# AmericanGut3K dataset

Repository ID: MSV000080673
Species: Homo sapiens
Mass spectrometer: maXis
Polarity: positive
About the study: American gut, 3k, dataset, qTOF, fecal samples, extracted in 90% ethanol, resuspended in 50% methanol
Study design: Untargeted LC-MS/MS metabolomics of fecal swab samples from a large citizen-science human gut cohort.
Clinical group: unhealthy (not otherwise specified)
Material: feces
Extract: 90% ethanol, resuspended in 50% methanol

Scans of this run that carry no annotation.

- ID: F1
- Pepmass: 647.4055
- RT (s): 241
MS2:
(647.4001,27)
(645.6951,6)
(644.0054,7)
(630.3721,5)
(629.3721,23)
(612.3808,7)
(611.3624,11)
(557.7362,6)
(303.1793,12)
(259.1565,16)
(241.1449,6)
(226.1849,7)
(216.1302,8)
(215.1281,100)
(197.1155,5)
(167.0920,6)
(133.0842,5)
(89.0593,10)
//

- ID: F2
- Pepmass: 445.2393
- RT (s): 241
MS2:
(445.2407,100)
(443.2319,7)
(430.3360,17)
(417.1989,5)
(399.1359,7)
(383.2882,7)
(359.2382,6)
(312.9691,6)
(285.1236,6)
(242.0863,6)
(241.0477,7)
(197.1520,5)
(175.0933,6)
(146.0943,6)
(121.0991,6)
(107.0751,6)
(92.1019,9)
(89.0572,6)
//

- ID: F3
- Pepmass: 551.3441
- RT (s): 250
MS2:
(549.3209,18)
(548.3867,6)
(548.3080,27)
(535.1662,8)
(416.2555,5)
(393.2097,8)
(273.1694,5)
(243.1604,8)
(232.1329,6)
(207.7870,6)
(200.1376,11)
(199.1329,100)
(188.1084,6)
(177.1100,7)
(166.0922,8)
(144.0733,6)
(133.0855,20)
(87.0434,10)
//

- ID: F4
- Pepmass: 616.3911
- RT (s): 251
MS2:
(616.3945,83)
(599.3555,29)
(581.3574,13)
(539.9949,13)
(477.9873,12)
(331.9563,13)
(317.1957,12)
(289.9420,11)
(273.1611,26)
(245.9386,19)
(244.9248,11)
(232.1289,11)
(230.1499,21)
(229.1443,100)
(177.1122,12)
(133.0856,27)
(124.0803,19)
(89.0569,20)
//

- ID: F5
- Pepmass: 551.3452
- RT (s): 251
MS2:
(549.3495,7)
(549.3029,5)
(548.2975,15)
(460.7807,5)
(459.4634,5)
(393.2047,5)
(265.1716,5)
(256.8265,6)
(243.1639,6)
(200.1335,9)
(199.1321,100)
(183.1353,5)
(180.1040,5)
(177.1152,5)
(165.1270,6)
(155.1005,13)
(140.1170,5)
(89.0584,6)
//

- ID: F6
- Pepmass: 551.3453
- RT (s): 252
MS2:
(549.3113,11)
(549.2680,7)
(548.3191,10)
(507.3015,10)
(450.9739,7)
(432.1931,7)
(380.8940,7)
(375.8539,7)
(370.0428,7)
(331.2057,9)
(248.0195,7)
(243.1549,10)
(225.1516,8)
(200.1335,14)
(199.1316,100)
(183.1337,7)
(133.0816,15)
(124.0874,7)
//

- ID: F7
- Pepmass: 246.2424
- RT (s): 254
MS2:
(246.2450,100)
(229.2335,5)
(228.2295,11)
(225.0678,4)
(209.0906,4)
(204.1055,5)
(202.2155,5)
(193.1594,7)
(165.0678,5)
(106.0866,5)
(88.0759,6)
//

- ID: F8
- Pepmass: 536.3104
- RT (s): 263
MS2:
(536.3148,100)
(518.0637,9)
(482.2869,10)
(387.0703,9)
(351.0410,9)
(347.0558,9)
(323.1539,11)
(315.1551,9)
(308.0305,9)
(262.9155,15)
(260.8869,9)
(221.1197,9)
(166.0882,9)
(155.1064,16)
(146.0945,9)
(124.0792,9)
(102.0722,20)
(89.0587,16)
//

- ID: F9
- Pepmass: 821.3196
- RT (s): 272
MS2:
(821.3174,100)
(819.4227,8)
(817.3889,8)
(801.3585,8)
(758.3040,14)
(757.5727,8)
(681.9177,7)
(660.2507,10)
(430.1305,18)
(429.1157,12)
(387.1547,13)
(307.1451,7)
(221.1366,17)
(221.0126,9)
(212.1307,8)
(207.7967,11)
(193.0478,12)
(87.0431,12)
//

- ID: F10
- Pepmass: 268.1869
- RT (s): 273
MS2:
(268.1892,100)
(247.0521,6)
(177.0186,6)
(166.9828,5)
(138.9902,6)
(133.1037,5)
//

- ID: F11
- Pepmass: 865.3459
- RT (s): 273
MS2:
(865.3421,100)
(862.4309,9)
(835.1140,7)
(754.7883,7)
(691.8423,6)
(670.3937,7)
(610.6841,7)
(517.1874,7)
(460.8343,8)
(430.1266,9)
(429.1180,11)
(393.1867,6)
(268.2002,9)
(237.0729,7)
(208.1216,7)
(193.0477,9)
(191.1248,8)
(121.1058,6)
//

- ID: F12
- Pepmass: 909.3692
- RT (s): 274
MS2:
(909.3752,100)
(906.4714,6)
(905.4177,20)
(880.4914,5)
(737.7094,5)
(699.3201,5)
(673.3135,7)
(630.4064,5)
(492.8942,5)
(475.1734,5)
(430.1270,9)
(429.1165,10)
(386.0949,5)
(235.1577,6)
(199.1287,5)
(193.0493,6)
(169.0975,5)
(102.0721,6)
//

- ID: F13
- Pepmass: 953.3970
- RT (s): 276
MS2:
(953.4074,100)
(951.4865,13)
(840.4962,11)
(790.6898,11)
(680.9614,11)
(644.9918,11)
(567.8004,11)
(537.6591,10)
(482.6775,11)
(477.2100,12)
(468.8940,10)
(369.7198,10)
(336.0401,10)
(326.9652,11)
(237.0775,14)
(133.0833,12)
(131.0704,13)
(81.0369,15)
//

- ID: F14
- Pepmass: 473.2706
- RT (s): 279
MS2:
(473.2719,100)
(471.2474,7)
(471.2164,9)
(449.1798,5)
(440.6828,5)
(419.1392,5)
(404.4313,6)
(399.1816,5)
(329.1873,8)
(307.0848,8)
(300.8856,6)
(228.0649,5)
(176.9747,6)
(169.0209,7)
(165.0817,7)
(144.0788,8)
(117.0670,7)
(80.0532,5)
//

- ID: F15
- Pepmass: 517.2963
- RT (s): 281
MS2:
(517.2987,100)
(515.2279,9)
(515.1888,6)
(485.1970,8)
(456.7891,6)
(429.1817,7)
(428.0103,6)
(339.2161,6)
(307.2286,6)
(217.1191,9)
(208.1002,6)
(201.0214,7)
(187.0203,6)
(169.1217,7)
(157.1214,9)
(146.0925,10)
(145.0652,6)
(133.0883,20)
//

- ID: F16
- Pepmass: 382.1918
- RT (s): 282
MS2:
(382.1933,100)
(380.1795,24)
(379.7433,23)
(362.9978,15)
(322.1754,32)
(321.1639,82)
(262.1528,22)
(261.1424,30)
(203.1289,23)
(187.1112,19)
(167.0244,13)
(161.1356,25)
(136.1183,13)
(133.0988,14)
(124.0769,14)
(122.1039,17)
(121.1039,61)
(87.0391,16)
//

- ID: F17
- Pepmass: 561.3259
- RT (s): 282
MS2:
(561.3279,100)
(517.6785,5)
(487.2480,4)
(472.0429,4)
(411.1165,4)
(325.1973,4)
(309.1691,4)
(263.1699,5)
(252.0837,5)
(229.1377,4)
(175.1486,4)
(169.1226,8)
(133.0888,7)
(110.0787,5)
(97.0653,5)
(89.0600,6)
(87.0431,4)
(81.0666,5)
//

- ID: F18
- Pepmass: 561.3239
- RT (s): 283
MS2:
(561.3243,100)
(559.4245,11)
(558.4191,17)
(542.3978,18)
(541.3923,8)
(526.3133,8)
(519.1408,8)
(513.0496,8)
(367.2582,8)
(280.1523,12)
(279.8361,7)
(177.1092,20)
(176.8771,10)
(176.1455,7)
(146.0847,9)
(117.0900,13)
(117.0512,9)
(87.0439,7)
//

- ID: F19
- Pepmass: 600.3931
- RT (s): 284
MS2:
(600.3972,80)
(598.2560,12)
(583.3715,12)
(527.2404,13)
(489.4538,11)
(221.1353,11)
(183.1431,12)
(177.1127,18)
(170.1250,13)
(169.1235,100)
(168.1010,11)
(166.0901,21)
(157.1208,11)
(155.0983,16)
(143.0912,12)
(133.0832,13)
(131.0712,16)
(89.0597,32)
//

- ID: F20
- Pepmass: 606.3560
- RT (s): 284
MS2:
(606.3535,100)
(543.0640,29)
(433.0117,19)
(417.2461,20)
(287.1667,21)
(232.1302,24)
(221.1289,30)
(210.1188,23)
(207.1087,19)
(190.1701,19)
(177.1108,38)
(170.1290,18)
(169.1026,29)
(169.0052,19)
(141.0708,28)
(128.0596,24)
(102.0686,19)
(81.0711,25)
//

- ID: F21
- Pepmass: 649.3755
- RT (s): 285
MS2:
(649.3785,100)
(643.4247,6)
(640.1309,6)
(602.6040,6)
(462.3069,6)
(407.2009,10)
(294.1185,7)
(287.1856,7)
(276.1576,6)
(196.0925,7)
(179.0846,6)
(177.1171,9)
(156.1060,6)
(144.0731,6)
(133.0860,12)
(124.0812,15)
(91.0725,6)
(87.0445,6)
//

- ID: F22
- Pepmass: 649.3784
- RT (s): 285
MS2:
(649.3760,100)
(647.2421,5)
(579.5172,6)
(575.3389,5)
(527.2542,8)
(481.2708,6)
(469.2401,7)
(366.1343,5)
(337.2101,5)
(314.6749,5)
(236.1444,5)
(227.1443,7)
(225.1183,6)
(177.1151,17)
(153.0791,5)
(147.0784,6)
(133.0843,16)
(89.0576,8)
//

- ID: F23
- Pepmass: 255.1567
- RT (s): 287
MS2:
(255.1588,100)
(251.0558,11)
(239.1496,14)
(236.1996,5)
(205.0200,6)
(167.0849,6)
(156.9925,6)
(150.9687,6)
(117.0895,7)
(89.0589,10)
//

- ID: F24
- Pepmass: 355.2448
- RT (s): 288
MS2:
(355.2440,100)
(343.1029,5)
(337.1815,5)
(330.1114,7)
(261.1819,4)
(255.2055,5)
(255.1331,4)
(245.1659,7)
(227.1796,4)
(210.0857,4)
(207.1404,4)
(205.0946,4)
(167.0217,5)
(157.0469,5)
(155.0668,7)
(136.0121,4)
(111.0302,5)
(98.9840,5)
//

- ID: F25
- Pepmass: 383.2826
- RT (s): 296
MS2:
(381.1845,2)
(366.2794,1)
(366.2530,2)
(365.2545,13)
(225.0031,1)
(172.1405,11)
(171.1378,100)
(133.0874,1)
(128.0575,1)
//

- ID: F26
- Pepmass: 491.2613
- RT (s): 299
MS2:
(491.2591,63)
(489.2687,100)
(488.2784,3)
(453.3107,3)
(450.1442,3)
(409.1925,3)
(395.2388,5)
(391.1420,2)
(306.9898,3)
(305.1181,2)
(303.1912,2)
(237.0668,3)
(206.8486,4)
(171.1404,3)
(155.0689,3)
(151.0726,3)
(148.0020,2)
(86.8651,3)
//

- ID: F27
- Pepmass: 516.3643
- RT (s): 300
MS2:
(516.3647,1)
(514.3591,23)
(498.3345,5)
(497.3321,20)
(375.1991,1)
(303.2146,2)
(177.1113,2)
(172.1414,11)
(171.1377,100)
(133.0854,5)
(89.0590,4)
//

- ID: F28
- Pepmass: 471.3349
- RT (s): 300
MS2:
(471.3299,3)
(454.3130,4)
(453.3062,18)
(172.1408,10)
(171.1377,100)
(133.0851,3)
(127.1131,1)
(89.0591,5)
//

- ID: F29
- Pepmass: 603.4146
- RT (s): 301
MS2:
(603.4152,24)
(587.3901,2)
(586.3890,7)
(585.3846,23)
(463.2547,2)
(303.2162,2)
(177.1115,3)
(172.1415,10)
(171.1379,100)
(133.0854,8)
(89.0590,5)
//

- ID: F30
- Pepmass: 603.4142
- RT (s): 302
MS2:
(603.4144,25)
(587.3921,2)
(586.3868,8)
(585.3848,24)
(463.2518,2)
(303.2147,2)
(221.1362,2)
(215.1627,1)
(177.1122,4)
(173.1425,1)
(172.1410,11)
(171.1377,100)
(133.0851,6)
(89.0593,6)
//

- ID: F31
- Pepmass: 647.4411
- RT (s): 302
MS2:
(647.4414,19)
(631.4141,1)
(630.4138,5)
(629.4113,12)
(507.2766,2)
(215.1636,2)
(177.1127,3)
(172.1416,9)
(171.1378,100)
(133.0858,8)
(127.1111,1)
(89.0590,6)
//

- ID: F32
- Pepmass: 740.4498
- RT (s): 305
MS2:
(740.4506,100)
(737.5010,2)
(736.4940,2)
(595.3307,3)
(172.1403,1)
(171.1374,2)
//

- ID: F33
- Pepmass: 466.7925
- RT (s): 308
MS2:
(466.7924,5)
(428.3399,3)
(414.1587,3)
(407.2059,10)
(395.1445,4)
(391.1533,5)
(303.2218,4)
(287.1577,7)
(286.1713,3)
(265.1745,3)
(206.1696,4)
(177.1134,10)
(172.1394,8)
(171.1367,100)
(133.0840,21)
(115.0489,3)
(89.0582,11)
(87.0429,6)
//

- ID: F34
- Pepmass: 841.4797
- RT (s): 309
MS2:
(841.4750,100)
(838.5248,12)
(837.5259,12)
(820.5275,6)
(758.5552,9)
(747.4669,8)
(745.5041,7)
(738.0132,7)
(719.4605,8)
(533.3508,7)
(444.0937,7)
(343.1336,8)
(309.2769,8)
(231.0888,6)
(183.1447,6)
(171.1386,7)
(166.0872,8)
(89.0593,6)
//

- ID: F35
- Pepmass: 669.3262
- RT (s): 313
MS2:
(669.3253,10)
(666.3785,7)
(539.2711,8)
(529.2396,7)
(489.3412,9)
(437.1826,9)
(375.1629,7)
(359.1431,10)
(358.1569,14)
(357.1468,100)
(343.1286,8)
(275.1347,8)
(254.1396,7)
(250.0942,7)
(241.1787,11)
(173.1051,7)
(169.1567,7)
(89.0593,10)
//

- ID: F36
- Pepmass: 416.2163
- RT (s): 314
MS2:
(416.2173,4)
(414.1639,3)
(412.2019,1)
(391.1541,1)
(281.1687,1)
(281.1414,4)
(263.2412,1)
(230.1719,1)
(221.1539,2)
(136.0860,3)
(135.0787,16)
(133.0664,2)
(129.0533,2)
(120.0887,14)
(119.0852,100)
(111.0427,4)
(103.0499,2)
(85.0291,2)
//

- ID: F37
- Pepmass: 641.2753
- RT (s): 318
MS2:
(641.2764,100)
(639.2921,29)
(638.4498,5)
(582.2651,12)
(581.2732,15)
(579.2865,6)
(522.2288,5)
(521.2288,11)
(463.2731,5)
(461.2154,5)
(401.1933,12)
(323.2535,5)
(260.1731,5)
(253.2170,8)
(199.1491,15)
(185.1644,5)
(171.1245,5)
(129.0668,7)
//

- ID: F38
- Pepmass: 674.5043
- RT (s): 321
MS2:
(674.4948,100)
(672.3593,22)
(551.8228,19)
(408.1928,20)
(359.1508,28)
(358.1334,28)
(357.1462,50)
(337.2102,18)
(330.2144,27)
(253.2189,24)
(233.1752,24)
(221.1300,19)
(199.1915,21)
(199.1142,21)
(171.1392,25)
(147.0782,18)
(133.0843,18)
(117.0889,25)
//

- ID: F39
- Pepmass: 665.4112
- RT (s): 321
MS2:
(665.4074,100)
(663.4284,25)
(662.4252,27)
(662.3685,8)
(626.0651,6)
(609.7091,7)
(607.2040,7)
(458.9565,9)
(357.1463,64)
(353.1683,9)
(339.2415,14)
(337.1830,7)
(335.1653,33)
(330.2033,8)
(323.2679,8)
(315.1990,10)
(185.1683,7)
(141.1270,8)
//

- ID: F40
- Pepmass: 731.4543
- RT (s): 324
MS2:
(731.4575,97)
(729.5287,19)
(729.3689,18)
(728.7471,15)
(728.5292,23)
(670.3456,15)
(647.4367,14)
(416.2789,22)
(363.2663,18)
(349.2820,16)
(323.2590,100)
(197.1513,16)
(173.1364,26)
(171.1361,18)
(134.1193,23)
(133.0870,21)
(111.0718,18)
(89.0591,29)
//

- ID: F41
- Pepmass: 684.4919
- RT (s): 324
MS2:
(684.4952,37)
(682.4577,17)
(682.2811,10)
(646.4301,10)
(643.6945,10)
(631.4358,17)
(372.1694,10)
(371.2260,13)
(371.1626,59)
(358.1481,15)
(357.1487,100)
(339.2502,12)
(335.1652,10)
(323.2603,26)
(305.2472,12)
(267.1730,12)
(235.0560,9)
(89.0564,11)
//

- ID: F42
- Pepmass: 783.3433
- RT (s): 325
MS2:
(783.3469,100)
(780.4842,14)
(780.3707,13)
(779.4979,17)
(725.4523,12)
(724.3145,10)
(723.3221,19)
(720.2601,11)
(423.1777,11)
(411.1961,10)
(323.2590,16)
(305.2354,12)
(282.1868,11)
(281.1930,19)
(190.0665,10)
(181.1103,13)
(177.1152,19)
(173.1069,11)
//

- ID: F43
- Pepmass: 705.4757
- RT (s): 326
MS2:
(703.4302,5)
(702.9213,6)
(375.2882,11)
(373.2708,9)
(372.1815,6)
(371.1636,7)
(358.2792,19)
(357.2782,100)
(357.1489,6)
(345.2056,5)
(261.1847,5)
(247.1659,6)
(183.1168,7)
(171.1375,7)
(161.1318,5)
(133.0879,6)
(83.9786,4)
(81.0725,5)
//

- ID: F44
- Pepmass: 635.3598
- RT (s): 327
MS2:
(635.3615,100)
(633.3790,9)
(633.2973,5)
(632.3860,5)
(579.2836,9)
(459.2322,6)
(399.2167,7)
(345.2171,7)
(331.1969,10)
(313.1802,5)
(269.2115,10)
(239.1768,5)
(227.2036,7)
(201.1641,6)
(199.1512,7)
(171.1360,7)
(157.0989,5)
(131.0871,6)
//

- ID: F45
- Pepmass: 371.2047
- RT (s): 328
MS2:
(371.2023,100)
(351.8672,3)
(346.2176,5)
(328.1281,2)
(327.9999,3)
(312.1206,2)
(290.8842,3)
(287.1077,3)
(239.1708,2)
(231.2101,2)
(225.1872,3)
(217.0513,2)
(205.0961,2)
(187.0990,2)
(182.0010,2)
(177.1076,2)
(119.0837,3)
(89.0620,3)
//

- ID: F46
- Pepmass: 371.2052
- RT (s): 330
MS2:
(371.2042,100)
(353.0982,5)
(346.2224,5)
(328.9453,4)
(328.2002,4)
(327.2753,3)
(327.1901,3)
(281.2506,4)
(257.1552,3)
(191.1471,7)
(179.1781,4)
(139.0759,4)
//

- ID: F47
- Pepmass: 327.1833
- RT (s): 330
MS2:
(325.1637,58)
(259.0828,36)
(237.1630,37)
(199.0457,34)
(171.0167,100)
(153.0892,47)
(145.1015,75)
(137.0965,32)
(133.1004,41)
(125.0907,47)
(122.1052,44)
(106.0755,44)
(105.0706,59)
(104.0556,46)
(91.0541,39)
(89.0598,100)
(88.0753,56)
(77.0069,53)
//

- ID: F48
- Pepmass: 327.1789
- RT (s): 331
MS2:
(327.1771,100)
(325.2434,11)
(325.1979,11)
(239.1474,9)
(213.0553,8)
(209.1844,8)
(207.1689,7)
(199.0414,7)
(171.0164,8)
(149.1324,8)
(119.0842,12)
(117.0702,8)
(111.0812,7)
(109.1010,9)
(95.0832,10)
(95.0193,7)
(91.0524,10)
(77.0087,8)
//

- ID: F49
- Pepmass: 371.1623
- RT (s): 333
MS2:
(371.1627,100)
(368.1998,5)
(365.7114,4)
(348.2130,5)
(346.2115,8)
(321.1555,5)
(295.2323,6)
(269.1443,9)
(263.0569,4)
(249.1881,5)
(233.2026,9)
(227.1601,11)
(200.0458,7)
(195.1422,9)
//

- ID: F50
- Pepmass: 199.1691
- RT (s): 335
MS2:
(199.1718,100)
(185.0108,6)
(171.0090,11)
(163.1478,5)
(85.1019,8)
//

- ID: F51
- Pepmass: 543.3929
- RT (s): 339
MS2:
(543.3948,8)
(526.3682,5)
(525.3633,16)
(331.2488,1)
(200.1728,11)
(199.1692,100)
(177.1119,1)
(133.0856,4)
(89.0595,3)
//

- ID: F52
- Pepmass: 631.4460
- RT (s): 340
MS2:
(631.4466,16)
(615.4204,1)
(614.4190,5)
(613.4156,12)
(463.2522,1)
(243.1971,1)
(201.1771,1)
(200.1721,12)
(199.1689,100)
(177.1114,3)
(133.0855,7)
(89.0595,5)
//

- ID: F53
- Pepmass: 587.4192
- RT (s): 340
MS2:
(587.4184,13)
(570.3913,5)
(569.3895,16)
(331.2478,1)
(201.1749,1)
(200.1731,12)
(199.1690,100)
(177.1131,2)
(133.0846,5)
(89.0593,5)
//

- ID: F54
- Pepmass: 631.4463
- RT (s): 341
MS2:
(631.4453,15)
(615.4204,1)
(614.4163,5)
(613.4163,11)
(463.2511,1)
(375.2713,1)
(331.2522,2)
(243.1949,1)
(201.1754,1)
(200.1727,16)
(199.1691,100)
(177.1122,3)
(133.0851,6)
(89.0590,5)
//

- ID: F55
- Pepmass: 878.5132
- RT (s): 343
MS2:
(875.5159,3)
(875.4673,4)
(818.3864,3)
(803.5698,6)
(797.4952,5)
(784.5557,5)
(783.5402,9)
(782.5354,42)
(781.5281,100)
(781.3890,4)
(777.5728,4)
(575.3198,4)
(531.2574,3)
(517.2775,5)
(317.1559,3)
(225.1568,3)
(147.1174,5)
(90.0619,3)
//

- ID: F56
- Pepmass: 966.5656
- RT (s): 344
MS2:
(905.4438,4)
(892.6507,4)
(891.6155,7)
(875.1065,3)
(872.5891,5)
(871.5796,9)
(870.5905,29)
(869.5829,100)
(869.4015,3)
(866.6382,5)
(865.6398,10)
(621.3084,3)
(617.2115,3)
(605.3453,5)
(395.7257,4)
(273.0123,4)
(221.1525,3)
(133.0868,7)
//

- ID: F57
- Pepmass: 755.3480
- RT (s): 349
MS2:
(755.3579,55)
(753.4965,15)
(753.3719,100)
(752.3920,36)
(751.4594,10)
(751.3992,83)
(710.4531,12)
(695.3318,26)
(693.3411,30)
(635.3439,12)
(635.2999,16)
(634.3150,12)
(633.3257,14)
(632.4417,13)
(317.1910,9)
(146.1045,11)
(145.0995,9)
(133.0865,21)
//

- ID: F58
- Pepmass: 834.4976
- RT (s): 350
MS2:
(832.4523,7)
(831.4555,5)
(818.4713,5)
(759.5587,7)
(739.5323,8)
(739.5115,6)
(738.5055,41)
(737.5023,100)
(719.4899,8)
(716.5339,4)
(625.3478,4)
(618.8789,4)
(313.1420,4)
(212.1382,4)
(210.1175,4)
(199.1260,4)
(177.1115,6)
(119.0950,4)
//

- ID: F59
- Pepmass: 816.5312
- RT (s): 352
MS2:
(816.5365,100)
(738.5118,21)
(737.4951,52)
(732.5425,19)
(577.3381,9)
(572.9411,9)
(476.2739,10)
(473.2787,10)
(458.2657,9)
(339.2531,11)
(303.1859,9)
(259.1489,11)
(215.1276,60)
(199.1444,13)
(171.1372,94)
(169.0999,13)
(133.0824,11)
(89.0591,15)
//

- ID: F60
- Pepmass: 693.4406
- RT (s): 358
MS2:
(693.4406,100)
(691.7529,4)
(691.4600,11)
(690.4530,13)
(689.9269,4)
(689.4396,7)
(644.9154,4)
(644.4045,7)
(642.4355,3)
(637.3519,3)
(635.3337,6)
(615.3445,4)
(575.3159,4)
(315.2220,4)
(307.8577,3)
(255.2116,4)
(214.1896,3)
(213.1875,5)
//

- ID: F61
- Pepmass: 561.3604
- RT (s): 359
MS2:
(561.3606,100)
(559.3801,5)
(559.3322,3)
(558.3688,4)
(558.3151,6)
(542.3889,3)
(513.3211,7)
(512.8265,16)
(512.3281,24)
(509.8634,6)
(509.8170,5)
(286.1107,3)
(283.1801,3)
(254.1446,3)
(221.1374,4)
(214.1851,3)
(133.0892,7)
(89.0584,12)
//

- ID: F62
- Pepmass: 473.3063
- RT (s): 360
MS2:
(473.3090,100)
(471.3177,9)
(454.1665,7)
(451.2057,6)
(447.2143,7)
(425.2894,7)
(424.7719,13)
(424.2737,21)
(422.3009,10)
(391.3393,7)
(351.7631,10)
(266.9940,7)
(213.0680,7)
(177.1158,10)
(175.1431,6)
(133.0894,16)
(89.0623,8)
(85.1006,10)
//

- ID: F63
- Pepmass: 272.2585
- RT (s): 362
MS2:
(272.2613,57)
(255.2451,3)
(254.2513,6)
(233.0401,2)
(231.2566,17)
(230.2490,100)
(229.2517,3)
(225.2211,3)
(212.2349,18)
(197.0642,4)
(174.0685,2)
(155.0738,3)
(151.1505,3)
(151.1103,5)
(113.0863,3)
(108.0032,4)
(105.0659,4)
(87.0433,5)
//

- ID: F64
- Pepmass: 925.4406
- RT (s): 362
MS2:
(925.4456,98)
(923.5504,13)
(922.0023,12)
(921.5685,10)
(867.4180,9)
(866.4432,8)
(865.4261,19)
(865.3923,10)
(827.5703,13)
(826.5576,40)
(825.5587,100)
(745.3676,17)
(685.3471,9)
(563.3125,14)
(363.2703,9)
(185.1290,10)
(177.1098,8)
(169.1023,11)
//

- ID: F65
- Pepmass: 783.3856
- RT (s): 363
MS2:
(783.3820,100)
(781.4957,20)
(781.3964,91)
(779.3746,12)
(724.3736,28)
(723.3414,43)
(722.3753,16)
(721.3770,21)
(664.3254,13)
(663.3266,23)
(662.3568,18)
(661.3594,13)
(603.3135,17)
(543.3224,11)
(483.2695,14)
(361.2625,11)
(171.1406,16)
(89.0574,18)
//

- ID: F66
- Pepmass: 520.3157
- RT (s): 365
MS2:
(517.3416,11)
(463.2627,16)
(444.2712,8)
(443.2652,28)
(403.2321,7)
(381.2663,8)
(343.2241,6)
(242.1596,5)
(204.1784,17)
(203.1793,100)
(203.1253,7)
(147.1150,28)
(136.1243,6)
(135.1177,8)
(133.0859,8)
(119.0843,10)
(95.0867,6)
(80.0539,6)
//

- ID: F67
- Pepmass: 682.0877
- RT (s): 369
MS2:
(682.0869,98)
(680.4374,71)
(680.1033,53)
(679.4642,31)
(674.7589,18)
(451.2315,34)
(291.2322,48)
(254.1463,18)
(247.2065,25)
(243.1535,19)
(227.2007,19)
(221.1374,27)
(177.1114,46)
(144.0779,22)
(133.0839,57)
(102.0669,17)
(89.0584,100)
(87.0433,17)
//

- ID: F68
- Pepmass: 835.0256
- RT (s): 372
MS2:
(835.0237,59)
(833.0464,25)
(832.5453,19)
(495.2558,4)
(451.2277,6)
(407.1994,5)
(291.2303,9)
(273.2207,5)
(247.2060,10)
(228.2031,14)
(227.2003,100)
(221.1403,6)
(177.1115,16)
(147.0800,5)
(144.0764,6)
(133.0851,27)
(89.0597,25)
(87.0440,4)
//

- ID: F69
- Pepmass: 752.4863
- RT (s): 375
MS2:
(752.4860,100)
(749.4539,2)
(551.3045,2)
(228.2039,2)
(227.2007,2)
//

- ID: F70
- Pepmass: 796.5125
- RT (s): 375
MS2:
(796.5131,100)
(793.5618,1)
(792.5609,2)
(595.3306,3)
(228.2055,2)
(227.2004,3)
//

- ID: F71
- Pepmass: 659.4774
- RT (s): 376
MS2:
(659.4780,18)
(643.4538,1)
(642.4511,4)
(641.4475,11)
(463.2513,2)
(359.2797,1)
(229.2063,2)
(228.2041,15)
(227.2007,100)
(221.1394,1)
(177.1124,2)
(133.0858,6)
(89.0594,6)
//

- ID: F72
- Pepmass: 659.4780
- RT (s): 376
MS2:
(659.4761,18)
(642.4501,4)
(641.4485,10)
(597.4210,1)
(463.2517,2)
(359.2766,1)
(229.2063,1)
(228.2038,15)
(227.2006,100)
(221.1389,1)
(177.1123,3)
(133.0854,6)
(89.0595,5)
//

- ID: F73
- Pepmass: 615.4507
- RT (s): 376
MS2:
(615.4512,15)
(598.4254,5)
(597.4201,13)
(419.2239,1)
(229.2072,1)
(228.2039,17)
(227.2005,100)
(221.1375,1)
(177.1119,3)
(133.0856,5)
(89.0594,5)
//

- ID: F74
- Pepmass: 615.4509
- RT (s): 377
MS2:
(615.4506,21)
(599.4281,1)
(598.4247,6)
(597.4218,18)
(553.3917,1)
(419.2242,1)
(359.2803,1)
(229.2063,1)
(228.2039,17)
(227.2005,100)
(221.1389,1)
(177.1122,3)
(133.0856,5)
(89.0593,4)
//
